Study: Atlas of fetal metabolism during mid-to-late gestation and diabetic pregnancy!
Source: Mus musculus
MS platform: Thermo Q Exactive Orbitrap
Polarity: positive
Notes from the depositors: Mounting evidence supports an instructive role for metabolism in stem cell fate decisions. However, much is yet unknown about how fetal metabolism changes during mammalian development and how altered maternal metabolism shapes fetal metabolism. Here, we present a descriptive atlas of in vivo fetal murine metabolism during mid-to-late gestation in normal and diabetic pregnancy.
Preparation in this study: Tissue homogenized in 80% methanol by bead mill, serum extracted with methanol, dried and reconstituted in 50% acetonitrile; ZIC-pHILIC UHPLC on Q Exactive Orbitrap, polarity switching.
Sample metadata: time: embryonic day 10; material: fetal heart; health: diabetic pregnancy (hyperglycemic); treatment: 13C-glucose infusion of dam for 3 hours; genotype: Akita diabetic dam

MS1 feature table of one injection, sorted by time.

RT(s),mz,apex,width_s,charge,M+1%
253,237.1141,2.8e4,16,-,-
253,196.1182,2.6e4,93,-,-
253,139.0980,2.5e4,25,-,-
253,156.0293,2.4e4,77,-,-
253,384.2036,2.2e4,13,-,-
253,303.1219,2.2e4,16,-,-
257,254.1406,8.2e4,19,-,-
257,129.1025,4.4e4,19,-,-
257,195.0881,3.3e4,144,-,-
257,302.1252,3.2e4,22,-,-
257,255.2179,2.9e4,28,-,-
257,163.1070,2.3e4,22,-,-
257,201.0735,1.8e4,55,-,-
260,180.0690,1.3e5,25,-,-
260,252.1239,5.9e4,53,-,-
260,350.1445,3.0e4,41,-,-
260,169.0609,2.4e4,35,-,-
260,253.1442,2.0e4,13,-,-
260,178.0864,1.8e4,32,-,-
260,168.0691,1.7e4,67,-,-
260,255.1349,1.6e4,16,-,-
260,434.3346,1.6e4,80,-,-
260,131.0705,1.4e4,29,-,-
263,205.1205,6.3e4,9,-,-
263,440.0633,3.8e4,38,-,-
263,103.0507,3.3e4,22,-,-
263,110.0353,2.3e4,31,-,-
263,159.0279,1.9e4,25,-,-
263,367.1025,1.9e4,22,-,-
266,298.1860,1.8e5,22,1,14
266,573.1740,1.7e5,41,1,23
266,268.1754,1.4e5,22,-,-
266,132.0964,1.2e5,22,-,-
266,200.1761,1.2e5,22,-,-
266,117.1390,9.9e4,18,-,-
266,413.3736,5.9e4,31,1,26
266,204.0806,5.0e4,31,-,-
266,231.1082,3.4e4,41,-,-
266,372.1488,3.2e4,15,-,-
266,412.2347,3.1e4,16,-,-
266,212.1123,3.1e4,31,-,-
266,487.2221,2.9e4,38,-,-
266,121.1058,2.8e4,18,-,-
266,144.0833,2.5e4,28,-,-
266,140.0708,1.5e4,86,-,-
269,132.1198,1.7e5,28,-,-
269,204.1032,1.3e5,22,-,-
269,370.2336,1.1e5,44,-,-
269,204.1624,1.0e5,31,-,-
269,204.1388,8.4e4,34,-,-
269,132.0921,6.0e4,15,-,-
269,132.1227,4.9e4,44,-,-
269,132.1088,4.6e4,44,-,-
269,132.1105,4.0e4,31,-,-
269,134.1088,4.0e4,47,-,-
269,365.0960,3.7e4,41,-,-
269,274.1760,2.3e4,51,-,-
269,253.1291,2.2e4,50,-,-
269,165.0411,2.1e4,25,-,-
269,450.1904,2.1e4,51,-,-
269,252.0485,2.0e4,73,-,-
272,126.0777,1.9e5,22,-,-
272,132.1423,1.5e5,25,-,-
272,197.1134,1.3e5,19,-,-
272,85.0283,1.1e5,15,-,-
272,384.0678,1.0e5,34,-,-
272,204.0991,6.4e4,41,-,-
272,132.0805,4.7e4,13,-,-
272,217.0684,4.5e4,31,-,-
272,138.0761,4.2e4,37,-,-
272,176.0660,3.5e4,25,-,-
272,136.0758,3.5e4,22,-,-
272,267.1338,1.9e4,34,-,-
272,144.1215,1.9e4,15,-,-
272,214.1265,1.8e4,13,-,-
272,366.0993,1.6e4,18,-,-
272,345.1854,1.2e4,19,-,-
275,204.1311,2.1e5,34,1,18
275,168.0768,2.0e5,34,-,-
275,204.0481,1.8e5,19,-,-
275,204.1434,1.3e5,28,-,-
275,342.3113,1.2e5,22,1,21
275,132.0979,1.2e5,31,-,-
275,231.0742,1.0e5,28,-,-
275,204.1074,1.0e5,28,-,-
275,192.0655,8.3e4,31,-,-
275,145.0496,7.1e4,38,-,-
275,221.0921,6.4e4,31,-,-
275,420.1797,5.6e4,25,-,-
275,127.1233,5.0e4,19,-,-
275,132.0942,4.8e4,34,-,-
275,330.0597,3.2e4,41,-,-
275,256.0966,2.8e4,31,-,-
275,373.1636,2.0e4,22,-,-
275,141.1135,1.9e4,54,-,-
275,115.0869,1.7e4,18,-,-
275,236.1241,1.5e4,15,-,-
275,189.1232,1.2e4,19,-,-
278,132.0857,1.8e5,34,-,-
278,205.1212,1.7e5,31,-,-
